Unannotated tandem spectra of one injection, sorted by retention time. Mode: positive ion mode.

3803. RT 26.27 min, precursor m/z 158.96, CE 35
MZ <- c(91.06, 96.88, 97.92, 106.94, 113.03, 113.94, 114.96, 116.09, 116.97, 117.99, 129.06, 130.98, 137.27, 138.26, 141.09, 146.35, 147.31, 148.81)
intensity <- c(42, 430, 20, 508, 25, 20, 80, 50, 1000, 64, 38, 24, 67, 59, 42, 53, 35, 22)

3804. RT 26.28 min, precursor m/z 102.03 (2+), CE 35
MZ <- c(59.89, 81.81, 82.61, 90.74, 99.57, 111.20)
intensity <- c(728, 1000, 31, 549, 44, 34)

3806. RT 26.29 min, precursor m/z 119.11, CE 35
MZ <- c(59.96, 69.06, 77.50, 85.07, 87.05, 88.01, 89.39, 90.97, 97.11, 98.44, 99.71, 100.94, 101.76, 106.18, 107.17, 108.12, 109.93, 115.20, 116.43, 119.01)
intensity <- c(167, 275, 20, 26, 44, 23, 31, 269, 31, 1000, 42, 32, 21, 69, 533, 167, 821, 42, 50, 461)

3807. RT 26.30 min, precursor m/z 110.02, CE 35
MZ <- c(89.54, 98.43)
intensity <- c(1000, 482)

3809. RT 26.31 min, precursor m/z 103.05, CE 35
MZ <- c(81.45, 90.41)
intensity <- c(1000, 467)

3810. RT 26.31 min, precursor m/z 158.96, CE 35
MZ <- c(90.96, 96.90, 100.85, 106.97, 112.96, 114.00, 115.05, 116.89, 117.89, 129.02, 131.13, 138.20, 141.13, 147.04, 149.86)
intensity <- c(87, 1000, 33, 54, 56, 40, 208, 94, 143, 112, 45, 70, 28, 68, 22)

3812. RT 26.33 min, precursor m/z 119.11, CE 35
MZ <- c(60.06, 69.05, 86.99, 88.01, 91.06, 98.37, 99.06, 101.00, 104.81, 106.80, 107.49, 110.00, 110.62, 115.04, 116.21, 116.84, 119.03)
intensity <- c(252, 593, 23, 22, 276, 1000, 75, 53, 46, 112, 461, 852, 76, 20, 36, 27, 394)

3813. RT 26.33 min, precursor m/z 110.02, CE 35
MZ <- c(89.51, 98.38)
intensity <- c(1000, 587)

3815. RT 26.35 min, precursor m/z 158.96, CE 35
MZ <- c(90.95, 97.00, 106.96, 112.96, 113.97, 114.92, 115.95, 116.93, 117.91, 129.00, 137.38, 138.27, 140.18, 141.08, 146.18, 147.21, 148.19)
intensity <- c(30, 377, 517, 22, 28, 83, 34, 1000, 61, 42, 69, 47, 24, 37, 73, 41, 23)

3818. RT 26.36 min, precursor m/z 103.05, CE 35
MZ <- c(59.99, 81.86, 90.72, 91.55, 99.22)
intensity <- c(792, 1000, 700, 23, 25)

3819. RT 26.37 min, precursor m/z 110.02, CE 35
MZ <- c(89.54, 98.37, 110.06)
intensity <- c(1000, 595, 20)

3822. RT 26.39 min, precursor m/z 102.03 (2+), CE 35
MZ <- c(59.94, 81.84, 90.73, 102.29, 111.24)
intensity <- c(755, 1000, 579, 26, 44)

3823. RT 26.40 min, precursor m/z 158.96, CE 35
MZ <- c(71.97, 90.90, 96.91, 100.87, 106.90, 112.89, 113.99, 115.04, 116.93, 117.96, 128.93, 131.07, 137.94, 138.61, 141.03, 147.16, 149.79)
intensity <- c(27, 102, 1000, 22, 48, 55, 28, 196, 83, 121, 73, 45, 50, 25, 38, 62, 29)

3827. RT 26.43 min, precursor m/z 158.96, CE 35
MZ <- c(91.01, 96.91, 106.98, 112.98, 114.02, 114.93, 116.14, 116.95, 117.92, 128.99, 131.06, 137.35, 138.29, 140.11, 141.12, 146.26, 147.31, 148.31, 155.17)
intensity <- c(43, 387, 461, 21, 22, 85, 50, 1000, 56, 45, 21, 66, 40, 23, 35, 62, 47, 21, 20)

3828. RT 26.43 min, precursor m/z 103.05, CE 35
MZ <- c(59.96, 81.84, 82.59, 90.71, 91.56)
intensity <- c(725, 1000, 27, 670, 24)

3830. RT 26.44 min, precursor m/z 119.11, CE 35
MZ <- c(58.87, 60.00, 69.00, 73.20, 74.89, 76.95, 90.95, 96.68, 98.27, 99.05, 100.88, 103.59, 104.94, 105.63, 107.23, 108.07, 109.95, 110.58, 111.93, 116.41, 118.93)
intensity <- c(24, 199, 312, 66, 22, 25, 386, 32, 894, 145, 65, 31, 36, 47, 646, 57, 1000, 22, 42, 45, 448)

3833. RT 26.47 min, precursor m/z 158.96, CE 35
MZ <- c(90.94, 96.92, 97.96, 106.91, 112.99, 114.01, 114.96, 116.89, 117.91, 128.91, 137.26, 138.26, 140.12, 141.03, 145.85, 146.66)
intensity <- c(42, 365, 22, 431, 24, 25, 68, 1000, 51, 47, 60, 48, 25, 31, 26, 41)

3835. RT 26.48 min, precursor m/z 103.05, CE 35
MZ <- c(59.92, 81.86, 82.59, 90.72)
intensity <- c(668, 1000, 26, 574)

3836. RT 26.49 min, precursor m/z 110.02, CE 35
MZ <- c(89.55, 98.37)
intensity <- c(1000, 329)

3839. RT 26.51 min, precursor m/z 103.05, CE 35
MZ <- c(81.49, 90.38, 99.31)
intensity <- c(1000, 550, 23)

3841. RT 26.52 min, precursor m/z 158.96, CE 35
MZ <- c(90.97, 96.89, 100.97, 107.00, 107.94, 112.97, 114.06, 114.97, 116.94, 118.00, 128.95, 131.11, 137.94, 138.61, 141.04, 146.84, 147.54, 150.12)
intensity <- c(84, 1000, 27, 43, 24, 58, 29, 218, 76, 127, 89, 32, 32, 23, 29, 24, 36, 24)

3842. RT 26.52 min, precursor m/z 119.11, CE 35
MZ <- c(60.05, 69.05, 73.06, 76.99, 77.98, 87.96, 91.11, 98.39, 99.08, 101.08, 105.12, 107.25, 107.98, 109.94, 111.86, 116.17, 118.88)
intensity <- c(136, 390, 27, 34, 27, 38, 205, 1000, 37, 35, 61, 589, 188, 970, 42, 109, 344)

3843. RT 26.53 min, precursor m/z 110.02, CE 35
MZ <- c(89.57, 98.40)
intensity <- c(1000, 406)

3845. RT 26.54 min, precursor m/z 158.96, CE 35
MZ <- c(90.94, 97.01, 98.04, 106.92, 112.99, 114.08, 115.00, 116.90, 117.95, 128.94, 131.09, 137.27, 138.33, 139.32, 141.09, 142.01, 146.21, 147.22, 148.34)
intensity <- c(49, 413, 27, 491, 26, 30, 71, 1000, 48, 39, 26, 49, 54, 23, 46, 21, 58, 34, 30)

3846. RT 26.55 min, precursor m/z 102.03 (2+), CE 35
MZ <- c(60.04, 81.85, 82.58, 90.78)
intensity <- c(854, 1000, 32, 535)

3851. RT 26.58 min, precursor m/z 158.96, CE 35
MZ <- c(90.98, 96.91, 98.03, 106.95, 113.08, 114.13, 114.95, 116.15, 116.95, 117.91, 129.05, 130.04, 137.31, 138.11, 138.75, 139.98, 141.02, 145.80, 146.64, 147.54, 148.81, 149.98)
intensity <- c(83, 436, 24, 474, 22, 45, 85, 65, 1000, 73, 40, 23, 60, 23, 30, 26, 47, 22, 38, 36, 21, 20)

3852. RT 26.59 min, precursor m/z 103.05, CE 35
MZ <- c(60.00, 81.83, 82.54, 90.72, 99.62)
intensity <- c(841, 1000, 22, 633, 25)

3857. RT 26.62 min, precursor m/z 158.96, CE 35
MZ <- c(91.03, 96.89, 97.94, 106.97, 112.99, 114.19, 115.00, 115.95, 116.92, 118.01, 129.04, 137.38, 138.35, 141.09, 146.17, 147.21)
intensity <- c(40, 402, 23, 474, 21, 46, 73, 40, 1000, 67, 39, 60, 44, 59, 56, 31)

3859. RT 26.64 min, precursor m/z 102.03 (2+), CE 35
MZ <- c(60.04, 81.78, 90.68, 99.56, 102.37)
intensity <- c(754, 1000, 542, 22, 26)

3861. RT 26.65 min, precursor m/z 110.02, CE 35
MZ <- c(89.56, 98.39)
intensity <- c(1000, 429)

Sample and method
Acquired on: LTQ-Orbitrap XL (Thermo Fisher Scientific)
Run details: a blank or control run
Title: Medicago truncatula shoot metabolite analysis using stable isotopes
